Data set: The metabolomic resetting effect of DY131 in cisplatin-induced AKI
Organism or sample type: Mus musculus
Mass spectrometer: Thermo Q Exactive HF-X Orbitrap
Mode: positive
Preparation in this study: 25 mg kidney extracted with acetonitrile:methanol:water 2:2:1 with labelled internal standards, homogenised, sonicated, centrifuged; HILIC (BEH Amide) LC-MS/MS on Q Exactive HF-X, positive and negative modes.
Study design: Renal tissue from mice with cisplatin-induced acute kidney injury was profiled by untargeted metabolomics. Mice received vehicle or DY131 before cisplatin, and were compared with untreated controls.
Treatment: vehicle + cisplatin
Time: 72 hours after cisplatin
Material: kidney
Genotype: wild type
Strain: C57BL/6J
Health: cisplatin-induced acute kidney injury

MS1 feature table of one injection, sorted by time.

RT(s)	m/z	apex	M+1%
274	172.1	7.5e4	-
274	484.3	4.6e4	-
274	339.3	8.6e4	-
274	236.1	3.3e4	-
275	262.1	5.0e4	-
275	260.1	4.3e4	-
275	313.1	3.8e4	-
275	225.2	2.8e4	-
275	228.2	2.0e4	-
276	182.0	1.9e5	-
276	238.1	1.4e5	-
276	264.1	1.4e5	-
276	156.1	5.7e4	-
276	209.2	3.8e4	-
276	274.2	3.1e4	-
276	331.1	2.2e4	-
277	555.3	1.3e5	-
277	313.3	9.8e4	-
278	90.1	2.8e5	-
278	231.1	2.3e5	-
278	224.1	2.2e5	-
278	326.2	9.4e4	-
278	185.0	6.0e4	-
278	198.2	2.3e4	-
279	83.1	1.9e5	-
279	191.1	1.7e5	-
279	168.1	5.4e4	-
279	330.2	3.4e4	-
279	72.1	1.4e4	-
280	148.1	1.0e5	-
280	203.1	6.9e4	-
280	219.1	5.6e4	-
280	625.4	2.6e4	-
281	256.1	1.0e5	-
281	98.1	7.3e4	-
281	160.1	2.3e4	-
281	323.2	2.1e4	-
282	97.1	1.1e5	-
282	199.0	1.1e5	-
282	194.2	6.6e4	-
282	183.1	4.4e4	-
282	623.3	4.2e4	-
282	210.1	3.7e4	-
283	178.1	7.3e4	-
283	256.3	4.9e4	-
283	201.0	4.7e4	-
283	283.1	3.7e4	-
283	597.3	3.2e4	-
283	109.1	2.9e4	-
283	299.1	2.7e4	-
284	226.2	1.4e5	-
284	318.1	1.1e5	-
284	294.1	8.0e4	-
285	149.1	1.5e5	-
285	131.1	1.4e5	-
285	107.0	1.3e5	-
285	91.1	9.9e4	-
285	115.1	6.5e4	-
285	215.0	5.1e4	-
285	241.0	4.8e4	-
285	227.1	4.7e4	-
285	236.1	4.2e4	-
286	158.1	3.2e5	-
286	251.1	1.9e5	-
286	266.1	9.6e4	-
286	275.0	9.4e4	-
286	388.0	8.5e4	-
286	320.1	5.1e4	-
286	316.0	4.9e4	-
287	175.1	2.3e5	-
287	288.2	2.0e5	-
287	163.1	1.6e5	-
287	215.1	6.6e4	-
287	219.1	5.8e4	-
287	160.1	5.4e4	-
288	229.2	2.8e5	26
288	209.1	6.9e4	-
288	195.0	4.8e4	-
288	186.1	9.0e4	-
290	243.2	2.0e5	-
290	271.1	1.2e5	-
295	257.1	3.1e5	-
295	155.0	1.9e5	-
296	156.0	3.9e5	-
297	190.1	3.2e5	-
297	199.1	2.8e5	-
298	196.0	1.1e5	-
298	306.1	8.9e4	-
298	225.0	6.2e4	-
298	247.2	2.1e5	-
298	162.1	1.7e5	-
298	254.1	1.5e5	-
299	232.1	1.7e5	-
299	202.1	1.6e5	-
299	331.1	1.0e5	-
299	255.1	1.0e5	-
299	342.2	7.4e4	-
299	154.0	7.0e4	-
299	124.1	4.9e4	-
300	116.1	2.4e5	-
